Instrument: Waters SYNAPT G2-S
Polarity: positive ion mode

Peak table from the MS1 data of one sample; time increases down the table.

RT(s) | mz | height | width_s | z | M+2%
538 | 348.068 | 9.9e2 | 5 | - | -
538 | 260.076 | 9.7e2 | 10 | - | -
538 | 284.081 | 7.0e2 | 15 | - | -
538 | 300.118 | 6.7e2 | 5 | - | -
538 | 379.182 | 6.2e2 | 12 | - | -
538 | 242.077 | 5.9e2 | 6 | - | -
538 | 372.150 | 4.8e2 | 11 | - | -
539 | 114.066 | 1.8e3 | 7 | - | -
539 | 374.128 | 1.5e3 | 11 | - | -
539 | 354.139 | 7.7e2 | 11 | 1 | -
539 | 146.044 | 6.9e2 | 5 | - | -
539 | 321.081 | 6.0e2 | 12 | - | -
539 | 209.058 | 5.7e2 | 5 | - | -
539 | 159.029 | 5.0e2 | 3 | - | -
539 | 222.087 | 5.0e2 | 4 | - | -
540 | 228.070 | 1.1e3 | 4 | - | -
540 | 515.141 | 9.8e2 | 5 | - | -
540 | 190.047 | 7.3e2 | 6 | - | -
541 | 460.981 | 1.1e3 | 7 | - | -
541 | 650.997 | 9.7e2 | 4 | - | -
541 | 788.587 | 6.0e2 | 8 | - | -
541 | 814.476 | 5.8e2 | 7 | - | -
541 | 826.981 | 5.5e2 | 10 | - | -
542 | 133.027 | 2.8e3 | 8 | - | -
542 | 845.086 | 1.2e3 | 7 | 1 | 28
542 | 230.995 | 1.1e3 | 8 | - | -
542 | 575.974 | 1.0e3 | 6 | - | -
542 | 672.594 | 9.9e2 | 8 | 1 | 20
542 | 690.970 | 8.0e2 | 8 | - | -
542 | 728.924 | 7.5e2 | 15 | - | -
542 | 250.017 | 7.4e2 | 7 | - | -
542 | 765.989 | 7.1e2 | 7 | - | -
542 | 593.501 | 6.8e2 | 6 | - | -
542 | 536.003 | 6.5e2 | 5 | 1 | -
542 | 613.932 | 6.0e2 | 4 | - | -
542 | 752.183 | 6.0e2 | 9 | - | -
542 | 824.485 | 5.5e2 | 6 | - | -
542 | 708.483 | 5.3e2 | 5 | - | -
543 | 522.201 | 2.8e3 | 18 | 1 | -
543 | 730.089 | 1.2e3 | 8 | 1 | -
543 | 843.918 | 6.2e2 | 11 | - | -
543 | 712.951 | 6.0e2 | 14 | - | -
543 | 346.126 | 5.4e2 | 7 | - | -
544 | 615.097 | 1.2e3 | 7 | 1 | -
544 | 787.586 | 9.8e2 | 7 | - | -
544 | 637.195 | 8.0e2 | 8 | - | -
544 | 708.495 | 7.2e2 | 11 | 1 | -
544 | 752.193 | 7.1e2 | 11 | - | -
544 | 651.994 | 5.1e2 | 7 | - | -
545 | 295.150 | 2.4e3 | 8 | 1 | -
545 | 259.129 | 8.7e2 | 8 | - | -
545 | 557.601 | 6.3e2 | 8 | - | -
546 | 762.220 | 6.0e2 | 11 | - | -
547 | 209.058 | 6.9e2 | 7 | - | -
547 | 120.011 | 5.5e2 | 8 | - | -
549 | 262.140 | 9.3e2 | 6 | - | -
549 | 835.243 | 8.5e2 | 6 | - | -
549 | 363.166 | 6.1e2 | 7 | - | -
549 | 843.924 | 4.9e2 | 8 | - | -
550 | 279.154 | 1.1e3 | 10 | - | -
550 | 685.205 | 1.1e3 | 11 | - | -
550 | 273.117 | 5.5e2 | 7 | - | -
550 | 836.236 | 5.0e2 | 27 | - | -
551 | 173.021 | 1.1e3 | 6 | - | -
552 | 273.120 | 6.1e2 | 5 | - | -
553 | 221.077 | 2.7e3 | 5 | 1 | -
553 | 203.066 | 1.8e3 | 6 | 1 | -
553 | 335.073 | 1.7e3 | 8 | - | -
553 | 106.050 | 6.8e2 | 6 | - | -
553 | 175.071 | 6.8e2 | 5 | - | -
553 | 261.036 | 6.1e2 | 5 | - | -
553 | 157.061 | 5.3e2 | 7 | - | -
554 | 130.050 | 1.8e3 | 7 | - | -
554 | 136.062 | 7.9e2 | 19 | - | -
554 | 262.103 | 5.8e2 | 6 | - | -
554 | 243.059 | 5.8e2 | 7 | - | -
555 | 289.150 | 7.7e2 | 5 | - | -
556 | 279.686 | 1.5e3 | 10 | 2 | -
556 | 298.096 | 1.4e3 | 14 | 1 | -
556 | 248.089 | 9.2e2 | 7 | - | -
557 | 328.124 | 9.5e2 | 6 | - | -
557 | 337.171 | 7.1e2 | 8 | - | -
558 | 255.133 | 1.8e3 | 20 | 1 | -
559 | 114.066 | 9.3e2 | 5 | - | -
559 | 545.111 | 7.3e2 | 4 | - | -
559 | 347.153 | 6.4e2 | 8 | - | -
561 | 260.087 | 1.9e3 | 5 | - | -
561 | 364.062 | 1.5e3 | 9 | - | -
561 | 408.051 | 5.6e2 | 9 | - | -
562 | 239.138 | 1.6e3 | 12 | - | -
562 | 332.145 | 9.6e2 | 5 | - | -
562 | 263.079 | 8.9e2 | 6 | - | -
562 | 426.063 | 5.7e2 | 7 | - | -
562 | 533.217 | 5.7e2 | 4 | - | -
562 | 543.130 | 5.5e2 | 10 | - | -
562 | 421.082 | 4.8e2 | 12 | - | -
563 | 180.101 | 1.8e3 | 7 | - | -
563 | 611.184 | 6.2e2 | 29 | - | -
563 | 247.104 | 6.1e2 | 7 | - | -
563 | 208.169 | 5.0e2 | 15 | - | -
